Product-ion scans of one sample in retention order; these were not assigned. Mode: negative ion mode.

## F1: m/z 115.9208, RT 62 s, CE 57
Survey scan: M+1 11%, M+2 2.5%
m_z = [98.924, 99.926, 107.888, 115.921]
rel_int = [6, 100, 7, 10]

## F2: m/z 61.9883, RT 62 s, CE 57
m_z = [61.988]
rel_int = [100]

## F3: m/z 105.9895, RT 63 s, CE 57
m_z = [59.996, 100.038, 105.989]
rel_int = [100, 2, 14]

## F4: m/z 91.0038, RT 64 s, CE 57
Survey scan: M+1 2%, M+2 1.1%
m_z = [91.030]
rel_int = [100]

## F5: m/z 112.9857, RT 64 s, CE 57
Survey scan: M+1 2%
m_z = [68.996, 112.986]
rel_int = [100, 4]

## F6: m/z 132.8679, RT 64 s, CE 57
m_z = [56.018, 58.020, 132.868]
rel_int = [1, 1, 100]

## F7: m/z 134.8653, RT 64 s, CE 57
m_z = [82.947, 134.865]
rel_int = [1, 100]

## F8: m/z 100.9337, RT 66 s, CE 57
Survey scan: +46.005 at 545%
m_z = [84.951]
rel_int = [100]

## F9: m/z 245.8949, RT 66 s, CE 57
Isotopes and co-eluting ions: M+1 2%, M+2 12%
m_z = [61.988, 83.050, 199.902, 245.895]
rel_int = [100, 2, 17, 37]

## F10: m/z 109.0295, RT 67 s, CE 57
m_z = [108.022, 109.030, 109.066]
rel_int = [22, 100, 9]

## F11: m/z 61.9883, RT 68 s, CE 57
m_z = [61.988]
rel_int = [100]

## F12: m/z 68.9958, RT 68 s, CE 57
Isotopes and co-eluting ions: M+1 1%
m_z = [58.640, 68.996]
rel_int = [1, 100]

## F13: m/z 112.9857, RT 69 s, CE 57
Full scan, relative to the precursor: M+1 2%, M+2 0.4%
m_z = [68.996, 112.986]
rel_int = [100, 4]

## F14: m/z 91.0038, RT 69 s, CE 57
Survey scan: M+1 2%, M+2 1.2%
m_z = [54.537, 87.416]
rel_int = [100, 99]

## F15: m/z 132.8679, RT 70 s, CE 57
m_z = [132.842, 132.868, 132.899]
rel_int = [1, 100, 2]

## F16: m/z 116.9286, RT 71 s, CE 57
m_z = [73.030, 99.009, 99.926, 100.926, 116.929]
rel_int = [28, 2, 84, 3, 100]

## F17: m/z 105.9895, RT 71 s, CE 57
m_z = [59.996, 105.989]
rel_int = [100, 13]

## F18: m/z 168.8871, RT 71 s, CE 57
m_z = [61.988, 122.894]
rel_int = [21, 100]

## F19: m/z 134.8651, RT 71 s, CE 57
m_z = [83.985, 134.865]
rel_int = [1, 100]

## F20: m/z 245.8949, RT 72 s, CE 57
m_z = [61.988, 199.902, 245.895]
rel_int = [100, 14, 29]

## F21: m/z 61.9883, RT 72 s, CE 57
m_z = [61.988]
rel_int = [100]

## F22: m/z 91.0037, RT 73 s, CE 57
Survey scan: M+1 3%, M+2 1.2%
m_z = [61.006, 85.804]
rel_int = [96, 100]

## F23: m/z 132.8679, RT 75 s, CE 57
m_z = [122.843, 122.936, 132.868]
rel_int = [1, 1, 100]

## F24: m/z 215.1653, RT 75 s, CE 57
m_z = [61.988, 122.872, 122.894, 168.887, 186.898]
rel_int = [28, 2, 100, 6, 98]

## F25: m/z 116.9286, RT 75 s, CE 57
m_z = [73.030, 99.926, 100.926, 116.929]
rel_int = [11, 76, 3, 100]

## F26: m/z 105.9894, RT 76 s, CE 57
m_z = [59.996, 105.989]
rel_int = [100, 10]

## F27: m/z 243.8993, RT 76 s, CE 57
m_z = [61.988, 94.020, 103.920, 158.172, 181.161, 197.907, 229.021, 243.901]
rel_int = [100, 8, 10, 8, 10, 27, 11, 40]

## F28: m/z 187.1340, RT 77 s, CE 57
m_z = [59.014, 61.988, 99.926, 115.921, 116.929, 141.868, 143.899, 144.924, 158.893, 159.879]
rel_int = [3, 39, 36, 16, 7, 70, 3, 2, 2, 100]

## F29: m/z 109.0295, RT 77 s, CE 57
m_z = [91.019, 109.029]
rel_int = [6, 100]

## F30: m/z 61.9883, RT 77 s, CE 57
m_z = [61.988]
rel_int = [100]

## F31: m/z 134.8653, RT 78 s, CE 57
m_z = [107.036, 134.865]
rel_int = [1, 100]

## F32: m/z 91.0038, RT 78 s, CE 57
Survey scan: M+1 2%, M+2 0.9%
m_z = [56.288, 67.275]
rel_int = [88, 100]

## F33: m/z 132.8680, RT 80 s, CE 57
m_z = [50.996, 130.112, 132.868]
rel_int = [1, 1, 100]

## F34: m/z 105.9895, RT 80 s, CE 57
m_z = [53.927, 59.996, 73.068, 105.990]
rel_int = [2, 100, 2, 9]

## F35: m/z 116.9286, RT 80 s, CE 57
m_z = [73.030, 99.009, 99.926, 100.926, 116.929]
rel_int = [41, 4, 65, 3, 100]

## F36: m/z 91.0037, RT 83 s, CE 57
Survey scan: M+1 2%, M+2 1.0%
m_z = [61.141, 70.228, 71.770, 82.520]
rel_int = [94, 94, 83, 100]

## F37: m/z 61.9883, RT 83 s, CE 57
m_z = [61.988]
rel_int = [100]

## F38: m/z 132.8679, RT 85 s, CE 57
m_z = [55.036, 56.016, 67.969, 107.972, 132.868]
rel_int = [1, 1, 1, 1, 100]

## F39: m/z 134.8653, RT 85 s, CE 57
m_z = [74.092, 134.865]
rel_int = [1, 100]

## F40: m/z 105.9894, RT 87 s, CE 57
m_z = [51.690, 55.531, 59.996, 83.987, 105.990]
rel_int = [3, 3, 100, 2, 11]

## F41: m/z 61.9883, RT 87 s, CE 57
m_z = [61.988]
rel_int = [100]

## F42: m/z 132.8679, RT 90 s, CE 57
m_z = [131.163, 132.868]
rel_int = [1, 100]

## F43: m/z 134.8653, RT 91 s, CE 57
m_z = [85.949, 117.839, 134.865]
rel_int = [1, 1, 100]

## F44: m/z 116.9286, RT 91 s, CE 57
m_z = [73.030, 99.009, 99.926, 100.926, 116.929]
rel_int = [43, 3, 77, 2, 100]

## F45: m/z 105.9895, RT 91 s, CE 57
m_z = [59.996, 64.434, 93.574, 105.990]
rel_int = [100, 3, 2, 10]

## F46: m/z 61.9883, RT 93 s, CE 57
m_z = [61.988]
rel_int = [100]

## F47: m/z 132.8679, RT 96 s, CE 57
m_z = [75.019, 132.868]
rel_int = [1, 100]

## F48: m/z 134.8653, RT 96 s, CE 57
m_z = [134.834, 134.865, 134.891]
rel_int = [1, 100, 2]

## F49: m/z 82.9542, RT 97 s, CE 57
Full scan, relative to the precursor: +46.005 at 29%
m_z = [66.959, 82.954]
rel_int = [13, 100]

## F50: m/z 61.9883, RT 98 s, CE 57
m_z = [61.988]
rel_int = [100]

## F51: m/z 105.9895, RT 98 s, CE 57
m_z = [59.996, 73.478, 87.196, 105.989]
rel_int = [100, 2, 3, 10]

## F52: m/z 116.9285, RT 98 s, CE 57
m_z = [73.030, 99.009, 99.926, 100.926, 116.929]
rel_int = [49, 4, 79, 4, 100]

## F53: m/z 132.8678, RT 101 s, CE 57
m_z = [81.978, 85.066, 86.069, 87.071, 132.868]
rel_int = [1, 4, 5, 1, 100]

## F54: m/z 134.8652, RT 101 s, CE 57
m_z = [134.048, 134.838, 134.865, 134.897]
rel_int = [1, 1, 100, 1]

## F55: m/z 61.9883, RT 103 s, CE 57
m_z = [61.988]
rel_int = [100]

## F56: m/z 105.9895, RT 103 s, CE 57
m_z = [59.996, 69.905, 83.380, 105.989]
rel_int = [100, 2, 2, 14]

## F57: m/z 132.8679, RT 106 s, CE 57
m_z = [54.081, 85.066, 86.069, 132.868]
rel_int = [1, 1, 3, 100]

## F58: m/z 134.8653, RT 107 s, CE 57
m_z = [79.911, 120.942, 134.865]
rel_int = [1, 1, 100]

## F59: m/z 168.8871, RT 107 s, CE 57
m_z = [61.988, 122.894]
rel_int = [20, 100]

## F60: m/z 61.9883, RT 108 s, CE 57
m_z = [61.988]
rel_int = [100]

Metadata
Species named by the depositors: Eggerthella lenta
Acquired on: Thermo Q Exactive HF hybrid Orbitrap
Run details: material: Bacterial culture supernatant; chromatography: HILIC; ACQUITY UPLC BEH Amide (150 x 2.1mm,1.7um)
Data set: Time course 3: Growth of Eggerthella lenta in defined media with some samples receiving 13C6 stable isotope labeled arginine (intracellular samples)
